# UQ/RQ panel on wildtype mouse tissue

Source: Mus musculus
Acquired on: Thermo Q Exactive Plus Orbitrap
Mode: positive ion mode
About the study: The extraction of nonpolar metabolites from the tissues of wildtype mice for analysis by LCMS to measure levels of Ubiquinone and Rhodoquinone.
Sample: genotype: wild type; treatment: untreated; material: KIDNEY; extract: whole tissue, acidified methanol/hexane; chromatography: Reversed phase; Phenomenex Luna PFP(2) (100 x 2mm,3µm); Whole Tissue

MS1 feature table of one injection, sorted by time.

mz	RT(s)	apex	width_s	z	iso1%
860.452	583	1.7e5	2	1	73
864.463	583	1.5e5	2	-	-
818.001	583	1.3e5	3	-	-
605.352	583	1.1e5	2	-	-
855.464	583	1.1e5	2	-	-
809.988	583	1.1e5	1	-	-
613.864	583	9.8e4	1	-	-
972.400	583	9.5e4	1	-	-
862.477	583	9.5e4	1	-	-
840.492	583	9.5e4	1	-	-
805.469	583	9.1e4	2	-	-
600.351	583	8.6e4	2	2	100
959.390	583	8.4e4	1	1	95
789.009	583	7.9e4	2	-	-
784.995	583	7.7e4	2	-	-
918.440	583	7.7e4	1	-	-
982.398	583	7.3e4	1	-	-
957.422	583	7.1e4	1	-	-
891.454	583	7.1e4	1	-	-
859.986	583	7.0e4	2	-	-
981.403	583	6.8e4	2	-	-
855.987	583	6.7e4	3	-	-
837.960	583	6.5e4	2	-	-
912.447	583	6.3e4	1	-	-
875.456	583	6.3e4	1	-	-
843.458	583	6.2e4	1	-	-
950.416	583	6.1e4	1	-	-
866.963	583	6.0e4	1	-	-
851.984	583	6.0e4	1	-	-
965.412	583	6.0e4	1	-	-
899.956	583	6.0e4	1	-	-
792.980	583	1.8e5	5	1	74
614.366	583	1.7e5	1	2	59
978.368	583	1.6e5	2	1	72
825.946	583	1.4e5	2	-	-
871.473	583	1.3e5	2	1	77
834.448	583	1.3e5	2	-	-
845.433	583	1.3e5	2	-	-
973.394	583	1.3e5	2	-	-
885.453	583	1.1e5	2	1	71
800.006	583	1.1e5	1	-	-
883.462	583	1.0e5	2	-	-
877.481	583	1.0e5	3	1	83
782.996	583	9.7e4	2	-	-
604.366	583	9.0e4	1	2	119
817.474	583	8.6e4	3	-	-
822.948	583	8.5e4	2	-	-
851.467	583	8.3e4	2	-	-
905.462	583	8.1e4	1	-	-
776.005	583	8.0e4	1	-	-
930.457	583	7.7e4	1	-	-
889.537	583	7.7e4	1	-	-
934.428	583	6.3e4	1	-	-
864.975	583	6.2e4	3	-	-
697.398	583	5.9e4	3	-	-
870.961	583	5.9e4	1	-	-
970.365	583	2.6e5	2	1	62
828.437	583	1.7e5	2	-	-
865.462	583	1.5e5	3	2	61
908.506	583	1.5e5	4	-	-
697.901	583	1.4e5	1	2	108
805.996	583	1.3e5	5	-	-
607.366	583	1.3e5	2	2	71
827.958	583	1.2e5	2	1	74
935.436	583	1.2e5	1	-	-
835.453	583	1.1e5	1	-	-
605.867	583	1.1e5	1	2	117
684.889	583	1.1e5	2	1	45
817.008	583	1.0e5	3	-	-
824.950	583	1.0e5	1	-	-
786.993	583	1.0e5	2	-	-
977.405	583	9.5e4	1	-	-
868.976	583	9.3e4	2	-	-
707.909	583	8.8e4	3	-	-
899.434	583	8.7e4	1	2	60
896.752	583	8.7e4	1	-	-
814.997	583	8.3e4	2	-	-
788.007	583	8.2e4	2	-	-
613.364	583	7.9e4	1	-	-
951.385	583	6.9e4	1	-	-
791.999	583	6.3e4	4	-	-
780.991	583	6.3e4	3	-	-
846.962	583	6.1e4	1	-	-
843.976	583	5.9e4	1	-	-
954.400	583	5.8e4	1	-	-
848.996	583	5.8e4	1	-	-
893.460	583	2.0e5	5	1	61
849.473	583	1.4e5	5	-	-
942.452	583	1.1e5	1	-	-
866.460	583	1.1e5	3	-	-
814.984	583	1.0e5	1	-	-
826.968	583	9.5e4	2	-	-
852.479	583	9.4e4	3	2	67
663.337	583	9.3e4	2	-	-
856.468	583	8.9e4	2	2	69
936.419	583	8.7e4	1	-	-
821.950	583	7.7e4	2	-	-
902.447	583	7.5e4	1	-	-
955.425	583	6.9e4	1	-	-
878.977	583	6.7e4	3	2	105
862.984	583	6.5e4	2	-	-
876.466	583	6.3e4	1	-	-
952.403	583	6.3e4	1	-	-
881.966	583	6.1e4	3	-	-
821.939	583	1.1e5	1	-	-
888.465	583	9.2e4	2	2	70
857.981	583	6.7e4	2	-	-
969.359	583	9.7e4	1	-	-
857.435	583	8.8e4	1	-	-
708.520	584	6.7e4	1	-	-
600.487	584	5.9e4	1	-	-
845.446	584	9.1e4	1	-	-
835.623	584	1.4e5	1	-	-
619.309	584	1.1e5	3	-	-
862.632	584	9.7e4	1	-	-
833.463	584	7.3e4	2	-	-
889.462	584	7.2e4	1	-	-
890.492	584	1.0e5	1	-	-
874.799	584	8.1e4	1	-	-
799.015	584	8.1e4	3	-	-
797.466	584	7.9e4	1	-	-
824.600	584	7.9e4	3	-	-
636.386	584	5.8e4	15	-	-
907.498	584	8.1e4	1	-	-
818.469	584	6.3e4	1	-	-
884.441	584	1.1e5	3	-	-
873.470	584	9.5e4	5	-	-
847.454	584	2.1e5	5	-	-
867.447	584	1.2e5	1	-	-
820.573	584	1.0e5	4	-	-
871.473	584	9.3e4	3	-	-
880.463	584	8.3e4	3	-	-
732.553	584	7.7e4	8	1	47
844.458	584	7.6e4	2	-	-
848.462	585	2.0e5	5	-	-
799.545	585	1.7e5	6	-	-
890.472	585	8.8e4	1	-	-
831.455	585	7.0e4	1	-	-
801.004	585	6.8e4	3	-	-
787.003	585	6.4e4	2	-	-
921.483	585	6.4e4	1	-	-
708.505	585	6.1e4	2	-	-
882.966	585	5.8e4	1	-	-
892.458	585	1.6e5	5	-	-
885.449	585	9.0e4	1	-	-
968.476	585	6.7e4	1	-	-
869.975	585	5.9e4	3	-	-
778.413	585	5.8e4	3	-	-
846.452	585	1.7e5	6	-	-
814.003	585	1.6e5	5	-	-
806.989	585	1.2e5	6	1	75
926.512	585	1.2e5	3	1	78
805.010	585	1.1e5	3	-	-
872.471	585	9.1e4	8	-	-
831.567	585	8.9e4	6	-	-
800.619	585	8.0e4	4	-	-
875.480	585	7.4e4	2	-	-
779.577	585	2.6e5	10	-	-
796.579	585	2.1e5	1	-	-
894.464	585	1.4e5	4	-	-
759.430	585	1.4e5	4	-	-
696.502	585	1.3e5	6	-	-
764.752	585	1.1e5	2	-	-
796.002	585	9.9e4	3	-	-
786.015	585	9.5e4	4	-	-
822.582	585	9.4e4	6	-	-
818.012	585	8.3e4	1	-	-
854.489	585	7.6e4	1	-	-
828.999	585	6.9e4	3	1	84
820.014	585	6.2e4	3	-	-
877.492	585	5.9e4	2	-	-
730.566	585	1.2e5	18	-	-
947.514	585	9.9e4	1	-	-
891.468	585	9.1e4	2	-	-
882.463	585	7.9e4	1	-	-
919.479	585	7.9e4	3	-	-
898.472	585	7.2e4	1	-	-
864.988	585	7.0e4	1	-	-
873.733	585	6.4e4	3	-	-
781.565	585	1.9e5	9	-	-
804.542	585	1.7e5	4	-	-
755.571	585	1.5e5	18	-	-
784.001	585	1.1e5	1	-	-
856.474	585	6.4e4	1	-	-
827.004	585	6.3e4	1	-	-
940.454	585	2.2e5	6	-	-
915.450	585	1.6e5	7	-	-
795.557	585	1.6e5	1	-	-
835.599	585	1.5e5	3	-	-
862.650	585	1.1e5	2	-	-
827.485	585	1.0e5	2	-	-
757.559	585	9.8e4	7	-	-
886.540	585	8.1e4	1	-	-
762.601	585	2.5e5	8	-	-
785.489	585	1.7e5	3	-	-
824.621	585	9.7e4	1	-	-
735.567	585	8.6e4	7	-	-
852.500	585	6.6e4	2	-	-
818.458	585	6.3e4	1	-	-
917.456	586	2.0e5	4	-	-
